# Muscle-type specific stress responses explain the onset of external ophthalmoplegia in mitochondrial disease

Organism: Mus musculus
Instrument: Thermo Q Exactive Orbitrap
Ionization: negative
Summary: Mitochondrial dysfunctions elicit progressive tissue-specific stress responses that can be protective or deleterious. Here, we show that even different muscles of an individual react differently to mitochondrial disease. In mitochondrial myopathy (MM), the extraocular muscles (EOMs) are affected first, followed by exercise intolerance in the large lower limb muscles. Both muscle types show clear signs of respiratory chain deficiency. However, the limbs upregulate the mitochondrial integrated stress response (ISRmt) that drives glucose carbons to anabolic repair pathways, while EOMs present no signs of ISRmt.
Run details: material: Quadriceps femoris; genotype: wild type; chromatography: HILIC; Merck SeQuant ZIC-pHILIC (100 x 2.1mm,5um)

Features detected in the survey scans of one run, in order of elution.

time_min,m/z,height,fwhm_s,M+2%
1.56,61.006,7.9e6,7,-
1.56,60.981,7.0e6,5,-
1.70,87.009,3.6e5,11,-
1.72,116.072,3.1e5,8,-
1.74,60.022,4.2e5,17,-
1.78,60.980,5.5e6,5,-
1.78,311.296,3.1e6,16,-
1.78,130.087,5.4e5,8,-
1.80,143.108,4.7e5,13,-
1.82,325.185,2.5e6,10,-
1.82,283.135,8.3e5,9,-
1.82,567.538,7.2e5,10,-
1.83,281.249,2.4e6,19,-
1.83,564.345,6.1e5,11,-
1.85,311.169,3.0e6,10,-
1.85,291.200,2.3e6,9,-
1.85,297.280,1.4e6,17,-
1.85,339.200,1.3e6,12,-
1.85,641.575,8.9e5,6,-
1.85,70.818,3.8e5,12,-
1.87,539.504,3.1e6,10,-
1.87,613.544,2.2e6,10,-
1.87,265.148,1.7e6,9,-
1.87,327.291,1.1e6,9,-
1.87,284.259,8.5e5,22,-
1.89,511.473,5.9e6,9,-
1.89,277.184,2.4e6,10,-
1.89,283.248,2.0e6,17,-
1.89,283.228,1.8e6,10,-
1.89,60.990,1.8e6,12,-
1.89,63.810,1.6e6,14,-
1.89,341.270,1.4e6,19,-
1.89,325.275,1.2e6,15,-
1.89,314.242,1.1e6,14,-
1.89,283.390,1.0e6,19,-
1.89,233.430,9.0e5,15,-
1.89,305.216,7.8e5,9,-
1.89,402.269,7.2e5,14,-
1.89,253.218,7.1e5,10,-
1.89,277.145,4.8e5,14,-
1.91,275.202,1.1e6,12,-
1.91,311.259,1.1e6,9,-
1.91,283.139,9.6e5,15,-
1.93,255.244,4.6e6,13,-
1.93,336.328,4.2e6,19,-
1.93,285.244,2.5e6,14,-
1.93,295.228,2.0e6,13,-
1.93,257.212,1.8e6,12,-
1.93,297.153,9.0e5,12,-
1.95,315.255,3.1e6,10,-
1.95,309.171,3.0e6,10,-
1.95,357.302,2.8e6,17,-
1.95,199.171,2.5e6,10,-
1.95,221.155,2.1e6,10,-
1.95,255.197,1.8e6,9,-
1.95,239.129,1.5e6,8,-
1.95,283.192,1.2e6,12,-
1.95,213.186,1.1e6,10,-
1.95,355.286,8.1e5,15,-
1.97,311.223,3.5e6,14,-
1.97,241.181,2.9e6,10,-
1.97,243.197,2.4e6,12,-
1.97,170.131,1.7e6,10,-
1.97,401.291,1.4e6,22,-
1.97,220.147,1.4e6,9,-
1.97,619.292,1.0e6,10,-
1.97,192.145,8.9e5,12,-
1.97,199.053,7.7e5,9,-
1.97,299.252,7.0e5,14,-
1.99,313.239,3.7e6,15,-
1.99,163.124,2.8e6,8,-
1.99,236.106,2.6e6,10,-
1.99,193.091,2.4e6,8,-
1.99,255.128,2.0e6,15,-
1.99,435.250,1.2e6,15,-
1.99,599.321,7.5e5,9,-
2.01,227.165,2.3e6,8,-
2.01,327.255,1.5e6,14,-
2.01,257.176,9.3e5,10,-
2.01,255.160,6.9e5,12,-
2.03,385.166,2.0e6,15,-
2.03,265.108,1.2e6,9,-
2.03,171.139,1.2e6,9,-
2.03,418.318,1.0e6,20,-
2.03,229.181,9.8e5,10,-
2.03,185.137,8.4e5,14,-
2.03,461.312,5.7e5,12,-
2.03,185.155,5.5e5,6,-
2.03,59.985,5.3e5,29,-
2.03,271.192,5.3e5,9,-
2.03,60.021,4.5e5,17,-
2.03,257.139,4.4e5,10,-
2.05,59.014,3.1e6,73,-
2.05,213.150,2.0e6,12,-
2.05,194.989,8.9e5,7,-
2.05,241.145,8.0e5,6,-
2.05,205.160,7.2e5,9,-
2.07,217.053,5.0e6,7,-
2.07,216.056,1.7e6,7,-
2.07,329.234,1.2e6,19,-
2.07,287.223,1.0e6,15,-
2.07,261.134,7.4e5,7,-
2.07,187.134,7.0e5,9,-
2.07,215.129,6.4e5,17,-
2.07,402.295,4.5e5,7,-
2.09,157.124,8.0e6,8,-
2.09,149.108,7.1e6,8,-
2.09,156.116,6.7e6,8,-
2.09,199.134,2.9e6,8,-
2.09,299.223,1.6e6,21,-
2.09,149.610,1.1e6,7,-
2.09,155.108,1.0e6,5,-
2.09,215.165,9.8e5,9,-
2.09,178.129,9.0e5,16,-
2.09,170.113,6.8e5,12,-
2.11,249.113,1.7e6,9,-
2.11,166.994,5.5e5,8,-
2.11,327.218,4.6e5,14,-
2.13,201.113,2.1e6,9,-
2.13,173.118,9.5e5,9,-
2.13,386.170,4.9e5,13,-
2.14,159.103,1.6e6,14,-
2.14,253.145,1.4e6,14,-
2.14,227.129,6.4e5,9,-
2.14,135.971,4.0e5,21,-
2.16,143.108,2.4e6,10,-
2.16,141.092,8.7e5,9,-
2.16,165.041,4.9e5,9,-
2.16,343.249,3.9e5,9,-
2.16,301.202,3.8e5,9,-
2.18,185.118,2.1e6,8,-
2.18,164.113,1.0e6,14,-
2.20,142.100,4.7e6,9,-
2.20,285.207,2.0e6,9,-
2.20,223.134,1.4e6,12,-
2.20,171.121,7.9e5,7,-
2.20,178.067,6.6e5,6,-
2.20,251.129,3.6e5,10,-
2.22,242.176,4.1e6,8,-
2.22,201.150,8.9e5,6,-
2.22,142.602,8.9e5,8,-
2.22,177.092,6.8e5,16,-
2.22,317.161,6.0e5,9,-
2.22,217.108,5.0e5,14,-
2.22,163.105,4.1e5,14,-
2.22,87.009,2.5e5,10,-
2.24,187.098,9.5e5,7,-
2.24,340.225,6.4e5,9,-
2.26,61.044,8.1e5,22,-
2.26,229.145,3.1e5,8,-
2.28,129.092,1.7e6,8,-
2.28,321.095,9.3e5,6,-
2.28,197.097,4.7e5,14,-
2.30,213.113,3.6e5,10,-
2.30,313.202,2.9e5,6,-
2.32,145.087,9.2e5,7,-
2.32,187.007,4.1e5,7,-
2.32,228.161,3.9e5,6,-
2.32,108.022,3.4e5,12,-
2.32,169.087,2.6e5,12,-
2.34,171.103,3.5e6,16,-
2.34,195.103,9.1e5,10,-
2.34,187.134,7.6e5,7,-
2.34,156.097,7.1e5,7,-
2.34,127.077,5.5e5,14,-
2.34,137.061,4.5e5,12,-
2.34,211.055,3.6e5,6,-
2.34,145.123,3.6e5,6,-
2.36,175.098,6.7e5,8,-
2.36,191.108,4.1e5,7,-
2.36,165.092,3.6e5,7,-
2.38,135.092,5.1e6,8,-
2.38,271.191,2.1e6,8,-
2.38,135.594,9.8e5,6,-
2.38,229.156,2.6e5,8,-
2.40,300.182,8.0e5,5,-
2.42,121.030,2.7e6,7,-
2.42,174.060,9.8e5,5,-
2.42,232.192,7.5e5,7,-
2.42,183.103,4.8e5,20,-
2.44,165.056,1.9e6,7,-
2.44,157.105,9.8e5,6,-
2.44,149.061,6.8e5,9,-
2.44,237.125,6.3e5,14,-
2.44,120.067,4.3e5,6,-
2.45,135.045,3.2e6,3,-
2.45,243.160,2.7e6,6,-
2.45,157.087,2.2e6,6,-
2.45,257.176,2.0e6,5,-
2.45,143.071,1.7e6,7,-
2.45,131.071,1.7e6,5,-
2.45,202.109,1.2e6,5,-
2.45,150.097,1.0e6,6,-
2.45,287.186,1.0e6,5,-
2.45,159.103,1.0e6,5,-
2.45,136.082,8.8e5,3,-
2.45,227.140,8.6e5,3,-
2.45,128.586,7.9e5,5,-
2.45,273.171,7.4e5,3,-
2.45,186.114,7.0e5,5,-
2.45,185.082,6.6e5,7,-
2.45,236.093,6.6e5,5,-
2.45,199.098,5.0e5,6,-
2.45,145.051,4.8e5,6,-
2.45,173.082,4.7e5,13,-
2.45,172.098,3.3e5,7,-
2.45,60.022,3.0e5,8,-
2.47,229.145,2.0e6,5,-
2.47,101.061,1.8e6,6,-
2.47,115.040,1.5e6,7,-
2.47,151.040,1.1e6,9,-
2.47,143.090,7.7e5,6,-
2.49,85.030,4.3e5,28,-
2.55,117.056,7.9e5,9,-
2.55,146.025,5.0e5,18,-
2.59,103.077,4.0e6,6,-
2.61,172.991,1.5e6,14,-
2.61,60.011,5.7e5,6,-
2.61,80.965,4.0e5,47,-
2.63,93.035,7.4e5,13,-
2.63,138.020,6.3e5,11,-
2.63,215.129,4.8e5,12,-
2.67,57.034,2.9e5,12,-
2.69,59.014,2.9e6,33,-
2.69,104.080,4.3e5,15,-
2.71,149.001,4.4e6,19,-
2.71,179.012,1.1e6,16,-
2.73,91.022,6.2e5,19,-
2.77,242.007,4.3e5,8,-
2.79,87.009,2.9e5,38,-
2.81,60.997,2.3e6,6,-
2.81,60.989,2.2e6,9,-
2.85,218.104,2.0e6,11,-
2.87,130.087,6.4e5,38,-
2.90,59.997,4.9e5,31,-
2.90,87.045,4.5e5,41,-
2.90,101.025,2.3e5,12,-
2.92,60.021,4.5e5,25,-
2.92,80.012,2.5e5,8,-
2.94,60.010,7.3e5,14,-
2.96,89.061,5.2e5,31,-
2.96,73.030,3.4e5,11,-
3.02,103.015,1.9e5,12,-
3.04,59.025,2.6e5,43,-
3.06,61.006,8.2e6,12,-
3.06,100.986,8.4e5,62,-
3.06,116.072,4.2e5,60,-
3.10,73.030,3.1e5,5,-
3.14,163.061,2.3e5,13,-
3.16,56.996,4.3e5,60,-
3.20,121.030,4.5e6,5,-
3.20,80.012,2.0e5,12,-
3.22,101.025,1.7e5,8,-
3.28,188.986,4.0e5,8,-
3.30,165.041,3.5e5,13,-
3.32,61.006,7.0e6,16,-
3.32,60.981,5.9e6,8,-
3.32,59.985,1.1e6,40,-
3.34,61.005,3.3e6,6,-
3.34,239.060,2.9e5,26,-
3.39,60.980,4.1e6,5,-
3.43,121.041,4.0e6,21,-
3.45,73.030,2.3e5,16,-
3.49,103.999,2.0e5,8,-
3.59,135.971,1.1e6,11,-
3.61,59.014,2.7e6,5,-
3.61,154.087,4.8e5,8,-
3.65,237.125,1.8e6,8,-
3.65,142.100,1.2e6,5,-
3.67,117.056,7.3e6,5,-
3.67,129.056,4.5e6,6,-
3.67,128.084,3.9e6,5,-
3.67,128.933,3.6e6,3,-
3.67,115.040,3.4e6,5,-
3.67,77.040,3.1e6,3,-
3.67,151.040,3.1e6,6,-
3.67,243.160,2.9e6,5,-
3.67,59.014,2.8e6,11,-
3.67,143.090,2.1e6,3,-
3.67,150.097,2.0e6,3,-
3.67,125.036,1.8e6,5,-
3.67,101.061,1.7e6,5,-
3.67,134.047,1.7e6,5,-
3.67,257.176,1.6e6,6,-
3.67,93.035,1.5e6,3,-
3.67,143.072,1.2e6,6,-
3.67,99.009,1.2e6,3,-
3.67,186.114,9.8e5,5,-
3.67,145.087,8.8e5,3,-
3.67,157.105,8.6e5,5,-
3.67,187.109,7.8e5,5,-
3.67,157.087,7.6e5,6,-
3.67,264.137,6.2e5,3,-
3.67,171.103,3.4e5,14,-
3.69,87.045,3.2e6,5,-
3.69,85.030,1.4e6,6,-
3.69,87.009,9.1e5,5,-
3.69,121.578,8.7e5,5,-
3.69,287.187,6.8e5,5,-
3.69,217.119,6.4e5,8,-
3.69,241.083,4.6e5,5,-
3.69,135.074,4.6e5,6,-
3.71,267.146,3.0e5,8,-
3.73,67.030,3.8e6,6,-
3.73,114.069,1.8e6,6,-
3.73,151.051,6.1e5,6,-
3.75,229.145,1.5e6,7,-
3.77,137.036,6.0e5,8,-
3.77,114.571,4.2e5,5,-
3.80,56.996,2.8e5,7,-
3.84,96.970,1.5e5,9,-
3.86,197.059,3.9e5,11,-
3.88,80.965,4.9e5,122,-
3.90,162.023,1.6e6,9,-
3.94,103.041,1.7e6,11,-
3.94,100.986,8.0e5,78,-
3.98,115.040,9.9e5,13,-
3.98,163.061,2.8e5,15,-
4.02,159.030,4.4e5,7,-
4.04,116.072,3.1e5,32,-
4.06,60.981,5.6e6,4,-
4.06,187.109,2.1e5,13,-
4.08,87.009,4.4e6,6,-
4.08,111.020,5.1e5,11,-
4.10,227.067,4.1e5,7,-
4.12,60.021,4.3e5,14,-
4.16,59.997,4.6e5,25,-
4.18,59.014,2.7e6,24,-
4.20,56.996,3.3e5,96,-
4.20,91.669,2.0e5,14,-
4.26,59.025,2.8e5,7,-
4.26,80.012,2.3e5,11,-
4.28,96.970,1.9e5,18,-
4.30,212.002,1.7e6,14,-
4.30,437.215,7.1e5,16,-
4.30,309.113,2.7e5,9,-
4.33,60.981,5.6e6,11,-
4.35,194.049,4.9e5,12,-
4.35,86.025,4.0e5,14,-
4.35,127.040,3.5e5,16,-
4.35,115.040,2.5e5,8,-
4.37,143.108,3.3e5,8,-
4.39,111.020,1.1e6,11,-
4.39,57.976,9.4e5,11,-
4.41,73.030,3.2e6,16,-
4.47,116.072,3.6e5,18,-
4.49,60.011,6.2e5,7,-
4.49,117.020,2.3e5,11,-
4.51,121.030,3.7e6,12,-
4.53,130.051,7.8e5,12,-
4.57,134.047,9.2e5,13,-
4.57,91.040,3.2e5,46,-
4.59,301.093,3.1e5,8,-
4.63,110.976,1.4e6,13,-
4.69,135.971,2.9e5,22,-
4.71,215.129,7.1e5,13,-
4.71,107.061,5.6e5,15,-
4.71,59.997,4.9e5,60,-
4.75,121.030,3.4e6,18,-
4.77,163.061,3.2e5,22,-
4.81,60.007,3.5e5,7,-
4.86,166.018,9.2e5,18,-
4.88,103.041,1.7e6,27,-
4.88,117.020,2.0e5,5,-
4.92,60.998,1.7e6,11,-
4.96,61.006,6.7e6,7,-
4.96,60.997,1.7e6,7,-
4.98,120.013,3.3e5,11,-
5.02,85.030,2.9e5,30,-
5.06,112.052,8.2e6,6,-
5.06,61.006,8.0e6,3,-
5.08,94.981,6.3e5,48,-
5.14,60.980,3.5e6,6,-
5.14,60.011,4.3e5,6,-
5.16,89.022,4.2e6,5,-
5.16,89.047,3.6e6,10,-
5.16,168.067,5.1e5,17,-
5.18,160.062,2.5e6,24,-
5.20,196.029,2.3e6,27,-
5.20,289.141,1.8e6,19,-
5.20,60.988,1.6e6,15,-
5.20,237.125,4.9e5,16,-
5.21,61.012,5.6e5,5,-
5.21,61.056,3.6e5,141,-
5.21,75.009,3.1e5,13,-
5.25,89.048,2.5e6,6,-
5.29,215.129,3.8e5,9,-
5.29,227.202,3.1e5,33,-
5.31,178.018,9.0e5,27,-
5.33,181.051,1.1e6,20,-
5.35,59.997,4.0e5,27,-
5.35,116.072,3.4e5,17,-
5.41,60.980,7.1e6,14,-
5.41,188.046,1.4e6,39,-
5.41,408.141,8.0e5,12,-
5.51,487.132,7.7e5,13,-
5.51,75.009,4.1e5,13,-
5.51,435.090,3.8e5,12,-
5.52,306.058,1.2e6,12,-
5.56,89.002,6.8e6,7,-
